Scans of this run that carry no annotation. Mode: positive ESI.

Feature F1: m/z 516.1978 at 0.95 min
144.079:3 146.058:13 159.091:5 188.069:100 189.072:17 205.095:23 334.091:3

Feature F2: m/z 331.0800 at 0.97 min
85.028:6 132.044:35 150.054:100 151.056:11 166.047:4 167.051:4 174.057:4 201.007:4 206.010:4 219.017:9 224.022:4 237.027:11 238.000:4 242.032:6

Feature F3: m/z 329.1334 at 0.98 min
110.972:4 120.045:4 132.043:25 133.048:6 148.038:26 150.054:100 151.056:11 166.050:21 237.025:6

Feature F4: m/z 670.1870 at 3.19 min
138.054:34 264.086:41 282.097:11 301.117:31 302.123:9 345.107:77 346.112:18 389.099:100 390.099:19 538.220:6 582.211:14 622.040:8 626.199:17 627.210:6

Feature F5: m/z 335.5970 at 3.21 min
92.048:17 110.059:100 111.063:8 120.044:24 132.044:12 138.055:63 148.038:19 150.054:46 176.068:12 253.089:9 255.112:12 269.093:9 297.088:13 299.100:14

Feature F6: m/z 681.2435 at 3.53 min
149.060:6 151.074:11 162.021:10 166.085:5 177.055:5 179.047:30 181.085:31 182.087:5 194.080:100 195.083:10 233.058:8 308.090:46 309.093:8 374.160:7

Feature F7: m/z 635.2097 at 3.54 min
150.053:13 162.054:100 163.057:9 324.107:57 325.110:9

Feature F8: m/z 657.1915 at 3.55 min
150.051:2 162.053:10 324.106:8 325.119:3 326.108:2 331.067:4 333.073:2 348.065:2 368.062:2 494.130:13 495.138:28 496.144:8 511.100:3 657.189:100

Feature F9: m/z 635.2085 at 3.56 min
150.054:12 162.054:100 163.055:11 324.107:38 325.109:7

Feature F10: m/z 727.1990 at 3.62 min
389.097:100 390.101:23 727.201:25

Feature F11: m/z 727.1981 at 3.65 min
389.098:100 390.101:20 727.201:20

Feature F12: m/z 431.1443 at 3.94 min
92.049:5 110.059:21 120.044:14 127.038:3 138.054:100 139.057:7 264.086:24

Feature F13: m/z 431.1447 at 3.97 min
92.049:7 97.027:4 109.027:6 110.059:27 120.043:17 127.036:3 138.054:100 139.057:10 148.038:4 264.084:20 265.091:4

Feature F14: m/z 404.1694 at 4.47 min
119.047:11 147.042:23 148.047:3 175.037:85 176.043:7 179.069:3 181.085:4 207.063:100 208.068:9

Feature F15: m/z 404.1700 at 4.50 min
91.054:3 119.048:19 147.043:36 175.038:100 176.041:9 179.069:5 181.084:6 207.064:95 208.066:11

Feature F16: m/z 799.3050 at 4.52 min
207.061:3 365.102:4 396.140:25 397.146:5 426.153:100 427.153:24 428.154:7

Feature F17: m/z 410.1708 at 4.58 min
132.045:11 144.026:9 215.117:8 216.125:10 229.134:6 267.145:18 320.176:16 322.194:12 348.175:8 364.165:9 366.175:10 410.171:100

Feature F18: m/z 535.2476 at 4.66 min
110.071:14 120.080:100 121.083:10 130.064:9 156.075:52 159.091:20 165.100:8 181.096:31 209.090:18 257.127:12 302.149:18 325.129:7 342.156:9 373.188:10

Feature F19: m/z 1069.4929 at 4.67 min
156.075:15 159.091:6 169.075:4 302.150:3 328.162:4 342.155:6 373.188:7 514.245:10 515.250:5 697.309:8 698.316:3 714.336:8 715.340:4 1069.491:100

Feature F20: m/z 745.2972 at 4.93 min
151.075:54 194.082:7 231.063:55 274.069:12 351.085:55 352.091:14 357.131:10 383.112:100 384.116:21 424.138:63 425.142:15 550.206:10 578.202:18 745.297:8

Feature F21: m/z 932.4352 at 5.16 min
120.079:23 188.068:40 205.095:100 229.131:16 257.127:35 276.132:22 285.122:39 302.149:47 373.186:50 374.190:21 560.250:39 561.254:20 577.275:16 932.430:21

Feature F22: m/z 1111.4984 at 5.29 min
203.017:6 205.188:3 361.035:4 439.359:8 440.359:8 493.080:100 494.084:14 495.087:4 641.404:9 1111.497:65

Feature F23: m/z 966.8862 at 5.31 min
229.117:100 230.121:12 312.189:8 326.207:8 330.164:14 523.317:10 551.318:28 607.312:13 713.391:13 713.892:15 791.441:15 791.930:11 862.502:16 863.513:12

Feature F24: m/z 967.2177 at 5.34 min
213.122:10 215.103:10 229.117:100 230.121:11 312.191:11 523.323:10 551.318:21 607.817:10 663.861:11 713.891:11 848.971:9 862.503:15 863.515:9 965.469:10

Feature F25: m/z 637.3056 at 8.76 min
147.115:5 239.046:5 337.022:25 338.025:5 393.087:35 394.088:6 469.116:7 513.356:4 525.179:26 526.184:9 581.243:100 582.246:31 583.250:4 637.305:42

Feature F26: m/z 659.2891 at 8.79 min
659.290:100 659.371:3

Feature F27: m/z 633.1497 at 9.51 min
223.064:4 225.056:5 285.005:4 287.005:5 299.056:7 300.060:5 301.059:6 355.065:9 356.070:5 357.068:20 358.067:5 361.025:7 373.099:3 633.150:100

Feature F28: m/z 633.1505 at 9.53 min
223.062:6 224.061:6 225.053:7 287.004:4 299.061:9 300.063:8 301.059:11 355.068:8 356.072:6 357.066:12 358.068:5 361.033:6 373.105:4 633.152:100

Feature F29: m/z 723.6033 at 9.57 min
595.469:1 723.602:100

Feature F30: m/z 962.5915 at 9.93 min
681.361:9 683.367:10 736.533:15 737.540:7 899.733:4 962.591:100

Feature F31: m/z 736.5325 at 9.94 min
320.256:1 482.310:1 736.534:100

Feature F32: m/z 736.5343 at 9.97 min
482.311:1 736.534:100

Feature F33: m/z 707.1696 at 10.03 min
223.061:9 225.058:4 285.008:5 287.006:4 299.056:6 300.061:3 301.058:7 355.071:10 356.071:8 357.067:12 359.024:6 361.026:6 373.098:6 707.170:100

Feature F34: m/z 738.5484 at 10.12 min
736.531:3 738.548:100

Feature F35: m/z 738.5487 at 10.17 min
148.999:4 261.221:2 306.287:2 595.472:3 597.490:26 598.491:15 599.495:3 736.532:6 738.550:100

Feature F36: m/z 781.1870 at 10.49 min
184.073:18 223.062:10 225.042:5 285.009:8 299.061:13 300.064:7 301.059:9 355.066:17 356.070:18 357.066:16 359.027:7 361.025:8 372.100:5 781.187:100

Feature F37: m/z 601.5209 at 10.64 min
81.070:5 109.100:7 123.114:6 263.234:7 265.254:5 599.500:8 601.524:100

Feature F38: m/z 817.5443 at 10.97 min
339.290:1 493.310:1 509.306:1 535.288:6 536.293:2 537.302:7 538.306:2 641.508:2 642.519:2 813.523:1 817.545:100

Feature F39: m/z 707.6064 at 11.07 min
705.590:1 707.606:100

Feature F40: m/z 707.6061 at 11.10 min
705.592:10 707.607:100

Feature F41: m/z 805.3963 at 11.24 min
637.481:100 638.485:49 639.486:13 803.565:19

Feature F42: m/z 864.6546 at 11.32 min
864.655:100

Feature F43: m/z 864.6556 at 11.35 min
864.655:100

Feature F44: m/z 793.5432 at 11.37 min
313.268:1 339.288:2 483.289:1 511.285:10 512.288:2 537.302:11 538.305:4 539.305:1 617.512:4 618.513:1 619.525:1 625.482:3 791.579:2 793.544:100

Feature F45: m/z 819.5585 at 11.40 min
262.251:4 280.262:4 281.264:2 298.272:3 509.302:2 537.302:13 538.304:5 618.578:3 636.592:13 637.595:7 643.525:3 654.603:8 655.602:3 819.561:100

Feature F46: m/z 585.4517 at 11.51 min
529.383:5 585.451:100

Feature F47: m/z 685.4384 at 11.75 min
609.392:1 685.436:100

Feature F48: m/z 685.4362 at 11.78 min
685.436:100

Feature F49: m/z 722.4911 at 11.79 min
495.266:9 496.270:3 551.328:11 552.331:4 607.392:11 608.393:5 663.454:9 664.457:4 685.436:100 686.440:27

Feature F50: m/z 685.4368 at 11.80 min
685.437:100

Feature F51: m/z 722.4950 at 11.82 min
495.265:7 496.268:3 551.329:11 552.333:4 607.389:11 608.395:4 663.456:7 664.455:4 685.437:100 686.439:26

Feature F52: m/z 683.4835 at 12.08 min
90.979:3 615.496:100 616.500:45 617.504:8

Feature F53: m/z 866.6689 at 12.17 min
533.249:1 641.510:2 702.599:2 866.668:100

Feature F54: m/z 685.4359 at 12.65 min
237.979:4 685.436:100

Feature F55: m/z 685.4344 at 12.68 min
173.989:5 685.437:100

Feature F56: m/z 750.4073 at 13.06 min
709.380:100 710.385:47 711.379:49 712.383:20

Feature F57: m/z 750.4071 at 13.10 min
709.380:100 710.384:48 711.379:53 712.383:18 713.381:3

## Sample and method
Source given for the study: food metagenome
Acquired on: maXis
Sample: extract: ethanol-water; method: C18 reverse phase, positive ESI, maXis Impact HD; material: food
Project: GFOP - Food - Plate1-26;28
Accession: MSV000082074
